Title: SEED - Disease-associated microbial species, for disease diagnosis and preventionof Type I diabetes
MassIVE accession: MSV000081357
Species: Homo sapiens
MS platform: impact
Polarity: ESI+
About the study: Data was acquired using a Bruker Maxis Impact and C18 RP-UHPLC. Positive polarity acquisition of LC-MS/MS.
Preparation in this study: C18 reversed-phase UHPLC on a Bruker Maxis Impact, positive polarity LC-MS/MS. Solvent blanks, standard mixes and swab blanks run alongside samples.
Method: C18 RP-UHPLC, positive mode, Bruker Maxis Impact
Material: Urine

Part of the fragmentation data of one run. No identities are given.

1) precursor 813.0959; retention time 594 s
above 50% of base peak at m/z 737.510, 679.472, 621.423, 563.386, 505.343, 447.301, 389.260, 175.136, 117.092.
10-50% at m/z 810.555, 795.556, 738.517, 680.474, 622.425, 564.393, 331.214, 233.180, 226.952, 186.127, 157.124, 157.104, 99.081.

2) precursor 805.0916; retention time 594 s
above 50% of base peak at m/z 803.571, 803.236, 802.900, 801.553.
10-50% at m/z 802.562, 802.056, 801.055, 563.386, 447.303, 389.256.
below 10% at m/z 803.084, 795.551, 737.518, 679.475, 621.428, 505.339, 313.204, 226.956, 186.128, 175.134, 117.092, 115.076.

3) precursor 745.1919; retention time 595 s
above 50% of base peak at m/z 745.193.
10-50% at m/z 726.179, 725.844, 725.508.
below 10% at m/z 743.576, 743.523, 742.596, 742.508, 741.839, 741.498, 726.850, 726.522, 525.357, 496.333, 467.312, 438.797, 438.290, 409.270, 389.255, 265.970, 226.950, 117.094.

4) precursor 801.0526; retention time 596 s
above 50% of base peak at m/z 801.053.
below 10% at m/z 799.540, 797.663, 797.539, 795.563, 778.553, 778.052, 777.554, 737.513, 679.467, 621.430, 563.392, 505.340, 486.270, 447.301, 389.254, 226.954, 186.126, 175.137, 157.106, 117.092, 115.078.

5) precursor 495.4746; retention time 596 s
above 50% of base peak at m/z 495.475.
10-50% at m/z 226.954, 158.966, 90.977.
below 10% at m/z 493.562, 493.463, 492.559, 492.466.

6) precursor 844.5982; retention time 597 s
above 50% of base peak at m/z 844.596.
below 10% at m/z 842.932, 842.598, 842.265, 842.102, 841.932, 841.593, 816.571, 816.080, 815.574, 679.468, 621.437, 564.394, 506.347, 505.339, 447.305, 226.953, 186.128, 175.137, 157.108, 117.092.

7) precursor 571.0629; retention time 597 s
above 50% of base peak at m/z 571.062.
below 10% at m/z 569.546, 569.387, 569.323, 568.545, 551.382, 409.277, 390.856, 389.259, 365.141, 362.866, 337.110, 323.876, 322.875, 240.924, 227.959, 226.956, 161.023, 158.965, 90.979.

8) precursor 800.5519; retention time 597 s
above 50% of base peak at m/z 800.550.
below 10% at m/z 798.046, 797.627, 797.560, 797.204, 796.567, 778.536, 777.544, 745.537, 745.194, 744.852, 737.517, 621.428, 563.381, 447.304, 389.257, 331.218, 265.966, 226.954, 186.126, 157.106, 87.044.

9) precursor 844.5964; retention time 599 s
above 50% of base peak at m/z 844.598.
below 10% at m/z 842.602, 842.265, 841.932, 841.595, 815.574, 679.470, 621.422, 563.379, 505.344, 447.300, 389.257, 175.134.

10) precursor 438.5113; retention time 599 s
above 50% of base peak at m/z 438.510.
below 10% at m/z 436.399, 270.319, 233.078, 90.978.

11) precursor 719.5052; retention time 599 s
above 50% of base peak at m/z 719.504.
10-50% at m/z 717.822, 717.483, 496.337, 467.315, 409.273, 226.956.
below 10% at m/z 717.154, 716.817, 679.474, 554.381, 525.363, 496.842, 447.304, 438.792, 438.293, 398.874, 389.253, 371.247, 158.964, 157.123, 117.092.

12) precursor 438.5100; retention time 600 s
above 50% of base peak at m/z 438.510.
below 10% at m/z 436.407, 371.164, 270.322.

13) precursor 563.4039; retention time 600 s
above 50% of base peak at m/z 226.955.
10-50% at m/z 561.416, 505.345, 467.315, 448.306, 447.300, 438.291, 409.778, 409.270, 389.253, 342.225, 331.214, 313.207, 158.966, 157.106, 90.978.
below 10% at m/z 554.378, 496.338, 438.796, 380.252, 175.135, 117.094.

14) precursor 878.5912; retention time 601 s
above 50% of base peak at m/z 845.601, 845.099, 844.598.
10-50% at m/z 846.104.
below 10% at m/z 846.602, 844.087, 843.587.

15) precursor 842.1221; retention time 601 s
above 50% of base peak at m/z 737.516, 679.469, 621.427, 563.387, 505.343, 447.302, 389.259, 226.955, 117.093.
10-50% at m/z 840.580, 839.579, 796.557, 795.560, 738.515, 680.478, 362.934, 313.205, 233.178, 186.127, 175.135, 157.106, 99.083.

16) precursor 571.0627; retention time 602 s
above 50% of base peak at m/z 571.062.
below 10% at m/z 568.555, 563.385, 505.344, 447.295, 389.255, 226.953, 158.966.

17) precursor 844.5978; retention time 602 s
above 50% of base peak at m/z 844.597.
below 10% at m/z 842.266, 841.936, 679.471, 621.431, 563.383, 505.346, 447.299, 389.259, 117.092.

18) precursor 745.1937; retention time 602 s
above 50% of base peak at m/z 745.193.
below 10% at m/z 742.517, 742.168, 741.840, 741.498, 737.523, 726.851, 726.512, 726.180, 725.844, 725.508, 554.382, 525.361, 496.836, 496.337, 467.318, 438.295, 409.775, 409.276, 380.251, 262.257, 226.954.

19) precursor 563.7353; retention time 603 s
above 50% of base peak at m/z 226.955, 158.966.
10-50% at m/z 561.405, 505.340, 467.314, 447.301, 438.292, 409.778, 409.276, 389.257, 380.252, 351.226, 313.206, 175.134, 117.091, 90.979.
below 10% at m/z 525.366, 496.338, 438.794, 380.751, 331.212, 255.158.

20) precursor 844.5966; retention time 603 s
above 50% of base peak at m/z 844.597.
below 10% at m/z 842.265, 679.470, 621.426, 563.385, 505.340, 447.298.

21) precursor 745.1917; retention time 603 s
above 50% of base peak at m/z 745.193.
below 10% at m/z 742.516, 742.176, 741.841, 741.507, 726.177, 725.847, 725.511, 679.469, 554.377, 525.861, 525.362, 505.337, 496.842, 496.337, 467.317, 438.296, 409.272, 389.256, 265.969, 262.258, 226.953.

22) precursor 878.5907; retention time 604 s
above 50% of base peak at m/z 845.600, 845.099, 844.597.
10-50% at m/z 846.102.
below 10% at m/z 846.608.

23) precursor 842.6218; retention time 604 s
above 50% of base peak at m/z 737.511, 679.472, 621.429, 563.385, 505.340, 447.299, 389.256, 186.126, 175.136, 117.092.
10-50% at m/z 839.578, 795.559, 738.515, 680.469, 622.434, 564.391, 506.345, 331.214, 233.177, 226.955, 157.125, 157.106.

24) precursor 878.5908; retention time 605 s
above 50% of base peak at m/z 845.599, 845.098, 844.597.
10-50% at m/z 846.100.
below 10% at m/z 846.605, 844.089, 843.588.

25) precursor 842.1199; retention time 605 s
above 50% of base peak at m/z 737.513, 679.471, 621.426, 563.385, 505.341, 447.299, 389.259, 226.955, 175.136.
10-50% at m/z 840.595, 795.560, 738.514, 680.471, 622.431, 564.386, 313.203, 233.177, 215.149, 186.128, 157.123, 157.106, 117.093.

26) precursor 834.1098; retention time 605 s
above 50% of base peak at m/z 830.578, 830.079.
10-50% at m/z 831.583, 831.078, 737.511, 679.474, 621.429, 563.386, 505.341, 447.300, 389.258, 226.953, 175.135, 117.093.
below 10% at m/z 795.559, 680.476, 331.213, 313.203, 233.176, 186.125, 157.121, 157.108.

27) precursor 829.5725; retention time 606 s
above 50% of base peak at m/z 829.574.
below 10% at m/z 827.544, 826.544, 805.211, 803.906, 803.576, 803.233, 795.555, 737.511, 679.470, 621.425, 563.385, 505.345, 503.328, 447.298, 389.256, 233.177, 226.956, 186.127, 175.135, 117.092, 115.075.

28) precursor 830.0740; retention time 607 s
above 50% of base peak at m/z 830.075.
below 10% at m/z 828.563, 827.579, 827.535, 826.539, 803.568, 795.562, 737.510, 679.471, 621.431, 563.387, 505.344, 447.298, 389.256, 371.248, 226.954, 186.127, 175.134, 157.124, 157.104, 117.091, 115.077.

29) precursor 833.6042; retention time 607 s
above 50% of base peak at m/z 830.575, 830.074.
10-50% at m/z 831.078, 829.568.
below 10% at m/z 831.575, 679.468, 563.385, 505.341, 447.302, 389.258, 226.954, 186.127, 175.135, 117.093.

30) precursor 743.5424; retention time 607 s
above 50% of base peak at m/z 740.503, 740.168, 737.515, 725.513, 525.362, 496.337, 467.822, 467.314, 447.298, 438.296, 409.272, 389.256, 265.965, 226.955.
10-50% at m/z 741.839, 741.612, 741.509, 740.834, 725.841, 554.385, 505.344, 186.127.

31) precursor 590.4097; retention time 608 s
above 50% of base peak at m/z 590.409.
below 10% at m/z 588.559, 588.416, 587.647, 587.558, 571.399, 571.065, 570.731, 252.882, 216.925, 158.966, 142.939.

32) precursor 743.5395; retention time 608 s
above 50% of base peak at m/z 741.512, 740.511, 740.162, 737.514, 679.471, 554.374, 525.862, 525.358, 505.344, 496.342, 467.819, 467.318, 447.299, 438.294, 409.272, 389.259, 380.255, 226.952.
10-50% at m/z 739.824, 583.408, 563.384, 117.092.

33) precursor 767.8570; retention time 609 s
above 50% of base peak at m/z 745.526, 745.192, 744.858.
10-50% at m/z 746.195, 745.861, 226.955.
below 10% at m/z 766.190, 764.534, 746.526, 362.929, 158.967.

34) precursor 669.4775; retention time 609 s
above 50% of base peak at m/z 669.479, 666.466, 666.217.
10-50% at m/z 667.224, 666.967, 666.719, 665.966, 226.954, 158.966.
below 10% at m/z 667.952, 667.788, 667.647, 667.468, 666.165, 665.900, 644.771, 644.107, 265.967, 90.976.

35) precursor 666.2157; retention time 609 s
above 50% of base peak at m/z 666.218, 663.482.
10-50% at m/z 664.568, 664.481, 663.621, 310.289, 309.283, 226.955, 158.967.
below 10% at m/z 664.616, 663.760, 662.943, 662.611, 576.478, 421.269, 311.304, 309.245, 90.977.

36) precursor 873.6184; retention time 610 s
above 50% of base peak at m/z 873.618.
below 10% at m/z 871.925, 871.626, 853.605, 845.603, 845.096, 844.597, 745.195, 737.510, 679.477, 621.434, 563.377, 505.340, 447.298, 389.256, 233.178, 226.953, 186.129, 175.135.

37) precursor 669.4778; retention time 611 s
above 50% of base peak at m/z 669.478, 666.468, 666.221.
10-50% at m/z 667.451, 666.964, 666.718, 665.970, 226.956, 158.966.
below 10% at m/z 667.951, 667.787, 667.219, 666.647, 666.349, 665.891, 644.103, 311.301, 265.966, 216.925, 197.977, 129.987, 90.979.

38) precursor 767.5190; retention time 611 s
above 50% of base peak at m/z 745.526, 745.191, 744.858.
10-50% at m/z 746.195, 745.862, 226.954.
below 10% at m/z 765.528, 764.536, 746.524.

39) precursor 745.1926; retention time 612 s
above 50% of base peak at m/z 745.192.
below 10% at m/z 737.516, 679.470, 621.431, 583.402, 563.385, 554.384, 525.361, 505.342, 496.840, 496.333, 467.820, 467.316, 447.300, 438.793, 438.294, 409.269, 389.256, 380.253, 117.093.

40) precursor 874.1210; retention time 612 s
above 50% of base peak at m/z 874.120.
below 10% at m/z 872.609, 679.473, 621.427, 563.379, 505.346, 447.299.

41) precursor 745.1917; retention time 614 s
above 50% of base peak at m/z 745.191.
below 10% at m/z 737.511, 679.467, 621.433, 563.384, 554.378, 525.359, 505.341, 496.840, 496.333, 467.319, 447.297, 438.792, 438.293, 409.773, 409.275, 389.260, 186.128.

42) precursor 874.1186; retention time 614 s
above 50% of base peak at m/z 874.119.
below 10% at m/z 872.610, 621.426, 505.341, 447.296.

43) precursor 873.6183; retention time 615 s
above 50% of base peak at m/z 873.617.
below 10% at m/z 679.470, 621.427, 563.383, 505.341, 447.297, 389.257.

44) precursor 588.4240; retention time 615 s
above 50% of base peak at m/z 505.339, 467.315, 447.296, 409.274, 389.259, 380.249.
10-50% at m/z 563.382, 438.296, 331.213, 313.205.

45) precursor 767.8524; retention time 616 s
above 50% of base peak at m/z 745.526, 745.192, 744.856.
10-50% at m/z 746.192, 745.861, 226.954.
below 10% at m/z 764.534, 746.523, 362.929.

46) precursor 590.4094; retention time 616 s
above 50% of base peak at m/z 590.409.
below 10% at m/z 447.302, 389.255.

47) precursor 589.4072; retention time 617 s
above 50% of base peak at m/z 589.402.
10-50% at m/z 447.302, 389.258.
below 10% at m/z 587.562, 564.385, 563.384, 505.338, 448.302, 438.294, 409.273, 380.246, 371.242, 117.091.

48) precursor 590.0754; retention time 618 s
above 50% of base peak at m/z 590.409, 590.075.
below 10% at m/z 589.739, 589.403.

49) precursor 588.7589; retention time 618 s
above 50% of base peak at m/z 563.382, 505.344, 447.301, 389.257, 331.215.
10-50% at m/z 467.316, 409.272, 380.250, 117.093.

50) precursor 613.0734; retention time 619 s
above 50% of base peak at m/z 590.743, 590.410, 590.075.
10-50% at m/z 610.426, 610.094, 609.757, 591.078.
below 10% at m/z 610.762, 609.420, 591.405, 283.263.

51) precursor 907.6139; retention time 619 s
above 50% of base peak at m/z 874.620, 874.119, 873.618.
10-50% at m/z 875.121.
below 10% at m/z 875.626, 226.954.

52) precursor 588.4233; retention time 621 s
above 50% of base peak at m/z 563.383, 505.340, 447.297, 389.254.
10-50% at m/z 506.343, 467.315, 438.297, 409.276, 380.250, 342.229, 313.201, 175.133.

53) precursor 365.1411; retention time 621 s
above 50% of base peak at m/z 365.142, 90.977.
10-50% at m/z 226.955, 158.966.
below 10% at m/z 243.104, 161.021, 129.989, 105.033.

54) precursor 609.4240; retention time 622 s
above 50% of base peak at m/z 609.423.
below 10% at m/z 607.534, 607.444, 607.398, 591.094, 590.745, 590.411, 590.075, 505.351, 447.301, 438.298, 371.251, 337.107, 311.302, 283.265, 267.155, 226.953, 200.953, 158.969, 129.989.

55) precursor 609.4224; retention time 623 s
above 50% of base peak at m/z 609.422.
below 10% at m/z 607.918, 607.533, 606.423, 590.743, 590.409, 590.076, 563.389, 447.301, 337.110, 283.267, 226.953, 200.955, 158.967, 129.989, 117.091, 90.977.

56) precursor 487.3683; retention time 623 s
above 50% of base peak at m/z 487.368.
10-50% at m/z 158.967.
below 10% at m/z 485.347, 484.452, 240.918, 226.954, 217.089, 216.925, 129.989, 90.978.

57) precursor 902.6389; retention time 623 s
above 50% of base peak at m/z 902.638.
below 10% at m/z 900.298, 899.978, 899.636, 880.951, 880.631, 875.111, 874.620, 874.117, 873.618, 873.519, 795.559, 745.201, 737.522, 621.430, 563.392, 505.341, 447.291, 430.922, 389.257, 362.931, 226.953.

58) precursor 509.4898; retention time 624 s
above 50% of base peak at m/z 509.489.
below 10% at m/z 507.480, 507.339, 506.575, 506.470, 142.941.

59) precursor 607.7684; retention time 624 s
above 50% of base peak at m/z 605.432, 590.075, 447.298, 283.267, 265.965, 226.954, 129.989.
10-50% at m/z 590.409, 563.378, 505.336, 496.335, 438.798, 337.112, 197.976, 158.968, 135.006.

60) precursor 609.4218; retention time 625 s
above 50% of base peak at m/z 609.422.
below 10% at m/z 607.533, 590.412, 590.077, 505.338, 447.298, 389.252, 283.267.

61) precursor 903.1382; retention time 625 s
above 50% of base peak at m/z 903.139.
below 10% at m/z 901.632, 901.478, 900.624, 880.959, 880.633, 880.289, 874.616, 874.118, 873.617, 737.509, 679.462, 621.425, 563.387, 447.301, 430.920, 362.931, 226.953.

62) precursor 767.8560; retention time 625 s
above 50% of base peak at m/z 745.523, 745.191, 744.855.
10-50% at m/z 765.208, 764.872, 764.538, 764.201, 746.195, 745.859, 226.954.
below 10% at m/z 765.861, 765.532, 746.523.

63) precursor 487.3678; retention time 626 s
above 50% of base peak at m/z 487.365.
10-50% at m/z 90.977.
below 10% at m/z 485.468, 485.351, 226.951, 216.925, 158.965, 80.948.
